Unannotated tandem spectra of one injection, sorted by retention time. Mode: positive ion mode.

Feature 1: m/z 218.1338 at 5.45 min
strong (>30%): 113.0878
medium (5-30%): 113.1258 114.0725 146.0806 154.9666 155.0048 159.1024 160.1108 172.9759 190.9921

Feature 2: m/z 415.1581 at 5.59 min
strong (>30%): 144.0903 208.0974
medium (5-30%): 98.0760 144.1204 166.0847 190.0856
weak (<5%): 146.0902 210.0912 257.0065 285.9345

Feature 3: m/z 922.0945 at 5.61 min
strong (>30%): 211.1449 232.1680 378.2318 382.9140 399.0278 426.0826 496.8509 575.9409 618.0679 625.9722

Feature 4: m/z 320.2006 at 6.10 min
strong (>30%): 233.1694 261.1666
medium (5-30%): 136.0971 146.0447 155.1138 188.1345 216.1378 234.1716 262.1700 274.0478

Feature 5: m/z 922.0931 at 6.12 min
strong (>30%): 116.0285 212.1362 219.0889 313.1535 382.8960 436.3047 508.8735 511.8409 567.0440 638.8768

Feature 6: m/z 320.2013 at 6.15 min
strong (>30%): 216.1367 233.1670 261.1667
medium (5-30%): 98.0751 127.1049 136.0978 188.1401 234.1693 262.1672 303.1962

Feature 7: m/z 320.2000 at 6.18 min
strong (>30%): 233.1665 261.1670
medium (5-30%): 107.0688 136.0971 155.1091 188.1372 216.1345 260.1854 262.1704 303.1953

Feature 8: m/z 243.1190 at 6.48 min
strong (>30%): 141.0903 197.1225
medium (5-30%): 190.0345 198.1290 225.1296 226.1279
weak (<5%): 111.0725 114.0739 115.1038 179.1050

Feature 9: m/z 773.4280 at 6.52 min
strong (>30%): 232.1580
medium (5-30%): 155.1042 212.1216 230.1440 233.1623 248.1473 266.1794 378.2420 412.2582 497.3157

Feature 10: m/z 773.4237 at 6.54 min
strong (>30%): 232.1575
medium (5-30%): 104.0877 111.0602 129.0717 214.1416 233.1599 248.1499 266.1656 461.7412 497.3188

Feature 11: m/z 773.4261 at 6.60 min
strong (>30%): 232.1552
medium (5-30%): 111.0600 120.0822 129.0742 155.1040 214.1389 230.1409 248.1549 266.1633 378.2424

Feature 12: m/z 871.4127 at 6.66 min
strong (>30%): 232.1558 497.3097
medium (5-30%): 128.0892 129.0773 155.1020 201.1220 233.1528 248.1557 266.1662 378.2378

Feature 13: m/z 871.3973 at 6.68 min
strong (>30%): 232.1542
medium (5-30%): 111.0596 230.1362 233.1639 248.1526 266.1692 378.2404 524.3193 643.4077 644.3946

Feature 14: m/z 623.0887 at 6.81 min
strong (>30%): 478.0671 540.0944 558.1061
medium (5-30%): 332.0087 394.0356 414.0444 416.0404 456.0622 476.0721 541.0993

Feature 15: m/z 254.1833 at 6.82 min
strong (>30%): 195.1424
medium (5-30%): 125.0892 167.1434 196.1468
weak (<5%): 116.0912 136.0514 147.1329 174.8011 194.1564 237.1874

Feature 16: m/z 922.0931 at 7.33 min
strong (>30%): 98.9976 145.0822 215.0592 219.1356 475.0540 501.0461 528.0709 578.9133 596.8889 658.0911

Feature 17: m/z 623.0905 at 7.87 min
strong (>30%): 478.0695 540.0955 558.1097
medium (5-30%): 332.0084 394.0359 414.0464 416.0423 456.0650 476.0735 541.0980

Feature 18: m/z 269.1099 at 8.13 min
strong (>30%): 137.0676
medium (5-30%): 127.0566 128.0652 136.9563 138.0790 146.1015 184.0846 206.1055 211.1789

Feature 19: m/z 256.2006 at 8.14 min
strong (>30%): 169.1627 197.1624
medium (5-30%): 96.1032 98.0764 124.1356 127.1068 152.1346 196.1729 198.1618 239.1987

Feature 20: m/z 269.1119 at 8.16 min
strong (>30%): 137.0713
medium (5-30%): 109.8799 136.9547 143.1137 154.9692 169.0692 189.0126 189.1589 190.9898 203.1761

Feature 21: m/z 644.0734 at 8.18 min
strong (>30%): 131.1035 209.1254 226.1560 232.1845 314.1783 535.3146 602.3743 641.3765 641.4062 642.4072

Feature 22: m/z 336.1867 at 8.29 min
strong (>30%): 107.0655 152.0936 230.1554 258.1563 272.1875 276.1691
medium (5-30%): 124.0950 133.0853 170.1094 318.1992

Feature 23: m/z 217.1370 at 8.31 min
strong (>30%): 112.0939 115.1055 116.0906
medium (5-30%): 98.0765 102.0722 113.0969 153.0889 158.1044 175.1377 215.1642

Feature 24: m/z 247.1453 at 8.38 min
strong (>30%): 155.1414 183.1413
medium (5-30%): 98.0397 99.1069 127.0707 127.1086 128.0845 130.0856 181.1255 184.1470

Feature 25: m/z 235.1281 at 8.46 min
strong (>30%): 107.0668 136.0987
medium (5-30%): 102.0711 114.0750 116.0862 119.0679 120.0963 129.0897 131.1030 162.1192

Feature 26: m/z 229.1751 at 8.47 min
strong (>30%): 113.1256 141.1252 211.1429
medium (5-30%): 96.0946 137.1312 156.1085 181.1223 183.0725 183.1230 185.1222

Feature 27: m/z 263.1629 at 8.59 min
strong (>30%): 120.0996
medium (5-30%): 103.0700 116.0870 117.0917 131.0694 144.0937 152.0970 167.1119 172.0768 195.1085

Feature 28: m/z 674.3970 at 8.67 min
strong (>30%): 187.1012 229.1566 300.2057 302.1492 320.2130 373.1955 415.2524 486.2950
medium (5-30%): 159.1019 189.1537

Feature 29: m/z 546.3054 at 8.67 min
strong (>30%): 260.1708 320.2141
medium (5-30%): 214.1567 242.1573 261.1735 302.2003 321.2159 322.2224
weak (<5%): 243.1603 256.1923

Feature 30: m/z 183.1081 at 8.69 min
strong (>30%): 115.0737
medium (5-30%): 110.0760 115.1112 116.0768 128.0909 129.0925 142.0901 156.1061 168.0957 169.1006

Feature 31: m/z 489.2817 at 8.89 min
strong (>30%): 120.1001 261.1668
medium (5-30%): 116.0893 183.1439 187.1528 215.1530 227.1376 227.1769 233.1637 262.1673

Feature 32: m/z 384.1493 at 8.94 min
strong (>30%): 252.1143
medium (5-30%): 136.0829 162.1037 188.0867 192.0825 206.1008 234.1008 253.1176

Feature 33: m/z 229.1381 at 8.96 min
strong (>30%): 181.1270
medium (5-30%): 113.0521 113.1247 125.0910 141.1271 153.1259 182.1278
weak (<5%): 116.0921 142.1237 183.1288

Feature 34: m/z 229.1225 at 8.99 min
strong (>30%): 125.0923 181.1269
medium (5-30%): 153.1282 182.1299 183.1226 229.1215
weak (<5%): 116.0868 141.0730 154.0879 227.1817

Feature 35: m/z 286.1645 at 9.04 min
strong (>30%): 141.1253 170.1250 211.1412
medium (5-30%): 113.0506 113.1247 142.1245 168.1092 169.1292 180.1092 216.1471

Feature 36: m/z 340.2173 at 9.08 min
strong (>30%): 116.0898 197.1603
medium (5-30%): 129.0882 136.1017 141.1193 165.1335 198.1649 211.1462 211.1784 238.1707

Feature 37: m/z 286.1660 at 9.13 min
strong (>30%): 113.1246 141.1266 169.1255 179.1483 211.1417
medium (5-30%): 138.0782 168.1194 183.0914 197.1595 241.1355

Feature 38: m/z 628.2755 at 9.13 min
strong (>30%): 112.0686 339.1821 367.1820 383.1780 392.1761 568.2809 585.3100 586.3015 610.3018 611.3032

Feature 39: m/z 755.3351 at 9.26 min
strong (>30%): 420.1888
medium (5-30%): 190.0803 201.1358 231.1144 421.1923 431.2388 620.3170 621.3248
weak (<5%): 202.1398 422.1965

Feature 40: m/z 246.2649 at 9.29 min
strong (>30%): 106.1046 154.0980 228.2700
medium (5-30%): 120.1049 140.1700 202.2491 206.1005 217.1653 218.1772 224.1164

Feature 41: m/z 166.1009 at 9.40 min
strong (>30%): 133.0346 151.0494
medium (5-30%): 103.0701 115.0201 120.0995
weak (<5%): 96.0792 119.0681 147.0655 152.0703 157.0172

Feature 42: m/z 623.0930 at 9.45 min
strong (>30%): 478.0693 540.0979 558.1139
medium (5-30%): 394.0387 414.0460 416.0423 456.0647 458.0606 476.0761 541.1017

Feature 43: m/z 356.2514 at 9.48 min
strong (>30%): 129.0864 132.1213 197.1597 211.1411
medium (5-30%): 98.0796 141.1265 142.1276 169.1251 169.1575 198.1613

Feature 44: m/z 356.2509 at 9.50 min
strong (>30%): 129.0881 197.1594
medium (5-30%): 124.0965 132.1248 141.1292 169.1229 169.1655 198.1563 211.1443 221.1046

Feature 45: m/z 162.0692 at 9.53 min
strong (>30%): 116.0685 118.0844
medium (5-30%): 117.0756 118.1166 134.0838 144.0663
weak (<5%): 116.8477 119.0846 132.0637 145.0746

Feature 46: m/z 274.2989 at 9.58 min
strong (>30%): 106.1039 256.3032
medium (5-30%): 102.1069 146.0814 184.1091 202.1216 214.0958 230.1181 230.2784 257.3053

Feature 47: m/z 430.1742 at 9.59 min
strong (>30%): 296.1273
medium (5-30%): 253.1149 297.1280 412.1973
weak (<5%): 183.0852 225.1171 251.0996 271.1260 298.1271 413.1915

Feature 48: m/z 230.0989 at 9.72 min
strong (>30%): 212.0717
medium (5-30%): 108.0616 125.0936 138.0586 158.0512 159.0534 213.0791 214.0685
weak (<5%): 183.1160 184.0750

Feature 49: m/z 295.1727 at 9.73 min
strong (>30%): 120.0997
medium (5-30%): 103.0696 105.0874 119.1026 158.0901 159.1444 222.1626 223.1653 243.2137 267.1923

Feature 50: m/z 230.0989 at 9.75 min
strong (>30%): 158.0566 212.0737
medium (5-30%): 108.0658 152.1354 156.0985 165.0427 170.1176 183.1154 213.0687 214.0750

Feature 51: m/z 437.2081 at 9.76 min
strong (>30%): 230.1155
medium (5-30%): 162.1174 175.1173 178.1035 203.1182 224.1131 229.1004 231.0902 231.1208 245.1367

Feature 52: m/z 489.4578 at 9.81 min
strong (>30%): 444.4276 445.4279
medium (5-30%): 157.1243 175.1266 196.0524 254.1282 255.1079 326.1582 429.1921 446.4260

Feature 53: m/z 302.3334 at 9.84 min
strong (>30%): 106.1075 161.0948 162.1016 284.3446
medium (5-30%): 112.0930 128.0835 133.1271 166.0694 174.0228 188.1010

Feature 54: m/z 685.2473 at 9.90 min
strong (>30%): 622.1274 657.2910
medium (5-30%): 156.1013 281.1143 316.1583 335.2820 342.1675 353.2884 659.3179 683.4626

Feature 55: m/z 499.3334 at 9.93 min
strong (>30%): 97.0798 153.1360 209.2051 214.0364 243.1537 255.1305 266.2128 267.1378 276.1962 298.1782

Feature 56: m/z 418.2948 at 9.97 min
strong (>30%): 319.2383
medium (5-30%): 140.0842 141.0864 173.0852 300.2358 301.2537 318.2484 320.2449 321.2502 372.3120

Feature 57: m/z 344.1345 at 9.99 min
strong (>30%): 273.1479 301.1478 316.1610
medium (5-30%): 183.0853 211.0841 271.1339 298.1472 299.1304 317.1637 326.1476

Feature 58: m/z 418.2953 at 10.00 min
strong (>30%): 319.2399
medium (5-30%): 140.0929 151.1322 164.1062 167.1435 191.1090 238.0946 255.2206 312.2035 320.2485

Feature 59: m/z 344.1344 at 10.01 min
strong (>30%): 273.1478 301.1480 316.1630
medium (5-30%): 183.0867 271.1309 298.1508 299.1337 302.1523 315.1519 326.1472

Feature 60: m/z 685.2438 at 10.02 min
strong (>30%): 343.1523 344.1604
medium (5-30%): 345.1608 367.1384 418.3319 552.2234 620.3360 622.1325 623.1376 683.4807

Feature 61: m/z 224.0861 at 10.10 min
strong (>30%): 110.0660 191.0381 193.0297 207.0652 209.0456 222.1086
medium (5-30%): 139.1078 151.1112 183.1000 215.0165

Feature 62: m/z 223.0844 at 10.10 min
strong (>30%): 123.1086 137.0898 176.1080 177.1176 179.1481 181.1632 194.1095 207.0688 208.0721 209.0455

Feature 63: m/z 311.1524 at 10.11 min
strong (>30%): 120.1011 214.0847
medium (5-30%): 166.1145 186.0852 202.0814 204.1038 226.0888 230.0760 238.0899 292.1310

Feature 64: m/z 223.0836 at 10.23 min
strong (>30%): 191.0345 192.0300 207.0677 209.0473
medium (5-30%): 135.0473 169.0691 171.0626 178.9934 208.0611 221.1124

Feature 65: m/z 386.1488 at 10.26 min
strong (>30%): 324.1676 350.1502
medium (5-30%): 207.0915 294.1490 296.1638 322.1555 323.1584 325.1721 351.1552 368.1653

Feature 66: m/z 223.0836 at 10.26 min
strong (>30%): 191.0325 207.0671 208.0679 209.0452
medium (5-30%): 164.1331 192.0373 193.0123 193.0361 197.0093 210.0461

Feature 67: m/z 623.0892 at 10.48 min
strong (>30%): 478.0695 540.0963 558.1078
medium (5-30%): 332.0075 352.0168 394.0371 414.0473 416.0406 456.0630 476.0712

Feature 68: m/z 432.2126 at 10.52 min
strong (>30%): 188.0982 267.1382
medium (5-30%): 142.0736 168.0563 241.1532 249.1962 268.1431 311.3445 315.1441 333.1597

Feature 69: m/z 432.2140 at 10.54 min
strong (>30%): 188.0985 267.1407
medium (5-30%): 137.0919 142.0708 168.0549 182.1535 241.1523 249.1293 268.1396 333.1624

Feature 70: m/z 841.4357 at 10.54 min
strong (>30%): 432.2454
medium (5-30%): 267.1397 433.2508
weak (<5%): 188.0983 241.1559 268.1403 434.2472

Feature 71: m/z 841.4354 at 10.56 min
strong (>30%): 267.1388 432.2454
medium (5-30%): 188.0998 433.2488
weak (<5%): 241.1541 268.1415 333.1625 434.2505

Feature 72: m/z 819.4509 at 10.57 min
strong (>30%): 166.1138 219.1692 293.1606 432.2469
medium (5-30%): 102.0702 247.1447 265.1676 267.1362 275.1479 410.2597

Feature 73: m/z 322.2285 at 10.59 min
strong (>30%): 220.2065 262.2229
medium (5-30%): 128.1278 162.1147 208.1327 221.2079 244.2096 245.2077 263.2317 278.2195

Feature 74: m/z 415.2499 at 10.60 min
strong (>30%): 119.1053
medium (5-30%): 105.0879 107.1026 120.1083 135.1030
weak (<5%): 109.1178 133.0856 136.1077 209.0709 271.2146

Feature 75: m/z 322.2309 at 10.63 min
strong (>30%): 220.2054 262.2238
medium (5-30%): 120.1041 121.1186 128.1276 164.1389 176.1738 221.2095 234.2363 244.2069

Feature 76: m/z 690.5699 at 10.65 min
strong (>30%): 432.2470 549.5784 550.5894
medium (5-30%): 95.1010 102.0707 219.1692 267.1444 292.2450 437.2704 551.5807

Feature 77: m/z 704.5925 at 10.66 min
strong (>30%): 432.2425 563.5964 564.6005
medium (5-30%): 111.1003 219.1664 233.2654 267.1421 433.2473 437.2674 702.4938

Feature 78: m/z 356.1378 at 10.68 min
strong (>30%): 310.1472
medium (5-30%): 133.0855 137.1185 199.1371 255.1363 282.1496 283.1528 292.1416 303.2100 311.1518

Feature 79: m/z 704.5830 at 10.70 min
strong (>30%): 563.5947 564.6030
medium (5-30%): 135.1437 137.1571 267.1392 313.3315 317.2255 432.2471 433.2466 565.6058

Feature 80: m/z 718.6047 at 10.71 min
strong (>30%): 432.2435 575.6026 577.6186 578.6188
medium (5-30%): 219.1707 265.2906 267.1362 339.3319 433.2608 576.6000

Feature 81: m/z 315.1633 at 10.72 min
strong (>30%): 146.0825 158.0847 160.0990 170.1101
medium (5-30%): 106.0809 124.0968 130.0859 132.1051 138.1161 225.0822

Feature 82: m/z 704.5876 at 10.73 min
strong (>30%): 563.5972
medium (5-30%): 219.1677 267.1374 294.3252 432.2412 433.2526 564.6039 565.5989
weak (<5%): 391.3050 424.2671

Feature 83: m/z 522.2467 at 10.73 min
strong (>30%): 253.9943 255.9907 269.9967 271.0002 271.9967 281.9853 295.9790 297.9828 315.9924
medium (5-30%): 299.9938

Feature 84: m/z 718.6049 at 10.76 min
strong (>30%): 575.6001 576.6022 577.6150 578.6241
medium (5-30%): 95.0979 247.2754 265.2981 315.1696 432.2436 579.6331

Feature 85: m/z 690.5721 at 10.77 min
strong (>30%): 549.5731 550.5837 551.5922
medium (5-30%): 109.1204 111.1366 220.2419 237.2595 276.1599 280.2990 364.1603

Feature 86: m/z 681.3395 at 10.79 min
strong (>30%): 351.2789 591.3715
medium (5-30%): 367.2352 438.2876 537.5721 545.3663 589.3611 592.3910 678.5485 679.5677

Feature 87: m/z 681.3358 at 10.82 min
strong (>30%): 150.0939 369.2582 537.5809 538.5682 591.3601 591.3918 592.3778 635.3600 679.5378 679.5728

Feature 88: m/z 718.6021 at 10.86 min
strong (>30%): 575.5960 577.6158 578.6219
medium (5-30%): 239.2754 308.3447 339.3399 488.3685 576.5814 576.6141 579.6278

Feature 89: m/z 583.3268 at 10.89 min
strong (>30%): 177.0311 212.0533 297.1733 320.1707 351.1962 444.1716 537.3735 538.3593 546.2731 558.1148

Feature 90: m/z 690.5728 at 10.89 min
strong (>30%): 549.5767
medium (5-30%): 121.1159 194.0159 239.2835 337.3088 455.1979 550.5812 551.5956 659.1807
weak (<5%): 95.1016

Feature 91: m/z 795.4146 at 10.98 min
strong (>30%): 133.0136 287.1913 335.2762 337.2231 433.2446 437.2713 478.3094 705.4678 749.4590 749.5098

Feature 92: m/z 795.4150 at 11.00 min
strong (>30%): 101.0736 156.9206 164.9490 173.1088 271.0666 420.2076 421.2030 705.4548 749.4795 750.4749

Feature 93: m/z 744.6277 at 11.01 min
strong (>30%): 603.6266 604.6414
medium (5-30%): 121.1243 165.1971 265.2967 362.2025 385.2029 441.2925 600.6026 601.6042

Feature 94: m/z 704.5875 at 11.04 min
strong (>30%): 563.5978 564.6017
medium (5-30%): 121.1175 561.5880 565.6016
weak (<5%): 95.0990 164.9492 182.1160 233.2610 239.2899

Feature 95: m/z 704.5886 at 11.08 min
strong (>30%): 563.5996 564.6010
medium (5-30%): 95.1024 212.2014 294.3258 565.6000
weak (<5%): 137.1545 150.1610 314.2598 314.3220

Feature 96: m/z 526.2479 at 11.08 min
strong (>30%): 255.9876 257.9946 271.9970 272.9982 273.9955 283.9826 297.9818 299.9860 315.9900 524.2859

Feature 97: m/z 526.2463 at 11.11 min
strong (>30%): 239.9845 255.9930 257.9956 271.9964 272.9966 274.0001 283.9808 299.9824 317.9922 524.2823

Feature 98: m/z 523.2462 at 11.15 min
strong (>30%): 253.9955 258.0027 269.9963 271.0032 272.0006 272.9977 273.9995 297.9792 299.9858 315.9937

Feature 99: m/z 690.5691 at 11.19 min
strong (>30%): 549.5791 550.5831
medium (5-30%): 121.1194 135.1412 237.2661 239.2695 280.3078 282.3238 312.2065 551.5867

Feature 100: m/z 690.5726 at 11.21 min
strong (>30%): 549.5790 550.5821
medium (5-30%): 137.1539 237.2590 239.2783 551.5891
weak (<5%): 109.1143 125.1575 135.1417 221.2533

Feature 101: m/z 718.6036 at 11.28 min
strong (>30%): 575.5989 576.6036 577.6108 578.6168
medium (5-30%): 121.1169 135.1384 237.2600 239.2759 265.2958 579.6255

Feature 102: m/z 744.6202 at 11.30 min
strong (>30%): 603.6428 604.6349
medium (5-30%): 111.1336 164.0343 265.2945 308.3487 337.2963 578.6138 698.6057 742.6588

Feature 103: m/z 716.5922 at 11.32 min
strong (>30%): 575.5991 576.6036 577.6136 578.6166
medium (5-30%): 95.1012 137.1575 247.2799 265.2952 308.3473 339.3380

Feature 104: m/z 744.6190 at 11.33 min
strong (>30%): 603.6354 604.6373
medium (5-30%): 111.1377 155.1640 193.1271 247.2875 265.3004 311.3405 605.6487 741.6498

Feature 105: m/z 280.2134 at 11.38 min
strong (>30%): 149.0468
medium (5-30%): 137.1199 141.0479 146.0880 150.0547 159.1618 183.2082 217.0746 224.1748 236.1823

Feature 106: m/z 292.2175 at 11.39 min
strong (>30%): 120.1008
medium (5-30%): 97.1148 104.0741 125.0920 137.0925 166.1094 191.1580 216.0458 234.1434 249.1950

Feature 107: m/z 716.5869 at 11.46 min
strong (>30%): 575.5990 576.6006 577.6123
medium (5-30%): 95.1016 237.2579 239.2794 265.2977 280.3104 339.3501 578.6214

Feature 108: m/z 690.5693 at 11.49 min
strong (>30%): 549.5786 550.5831
medium (5-30%): 237.2616 280.3108 551.5869
weak (<5%): 123.1346 135.1398 239.2724 282.3210 313.3264

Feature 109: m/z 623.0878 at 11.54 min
strong (>30%): 478.0649 540.0937 558.1129
medium (5-30%): 332.0053 394.0347 414.0450 416.0411 456.0605 476.0716 541.1004

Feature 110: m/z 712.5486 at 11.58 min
strong (>30%): 575.5984
medium (5-30%): 120.9839 121.1209 164.0355 237.2663 280.3064 549.5743 571.5600 572.5662 669.5750

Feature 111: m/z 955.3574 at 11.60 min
strong (>30%): 554.0993
medium (5-30%): 103.0942 147.1281 555.0924 556.0907 687.2048 730.2401
weak (<5%): 301.2631 686.2028 712.5975

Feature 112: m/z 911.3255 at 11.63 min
strong (>30%): 554.0978
medium (5-30%): 103.0909 120.0296 147.1275 263.0559 333.1783 555.1055 686.1949 909.5530 909.7072

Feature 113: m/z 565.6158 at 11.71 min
strong (>30%): 282.3241 283.3270 299.3520 310.3621
medium (5-30%): 147.1414 281.3412 309.3825 311.3608 327.3990 563.4573

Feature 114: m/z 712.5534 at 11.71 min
strong (>30%): 575.5986
medium (5-30%): 120.9872 164.0311 265.2950 280.3146 311.3042 549.5833 571.5694 572.5702 670.5662

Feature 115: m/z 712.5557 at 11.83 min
strong (>30%): 575.5983
medium (5-30%): 120.9855 164.0331 311.3125 549.5818 550.5710 571.5671 573.5699 576.6097 669.5472

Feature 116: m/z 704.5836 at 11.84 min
strong (>30%): 563.5950 564.5955
medium (5-30%): 223.1000 285.0558 299.1137 303.0708 355.1271 356.1293 359.0849 565.5963

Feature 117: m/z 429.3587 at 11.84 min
strong (>30%): 97.1216 121.0856 168.1447 182.1527 298.2087 320.3481 325.2688 411.3091 427.3276 427.3680

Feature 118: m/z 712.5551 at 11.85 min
strong (>30%): 575.6011
medium (5-30%): 120.9863 164.0336 219.2417 265.2996 280.3105 549.5743 550.5946 571.5629 669.5505

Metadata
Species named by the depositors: Colostethus panamansis
MS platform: maXis
Sample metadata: setting: dorsal skin; medium: R2A broth; extract: ethyl acetate
Dataset: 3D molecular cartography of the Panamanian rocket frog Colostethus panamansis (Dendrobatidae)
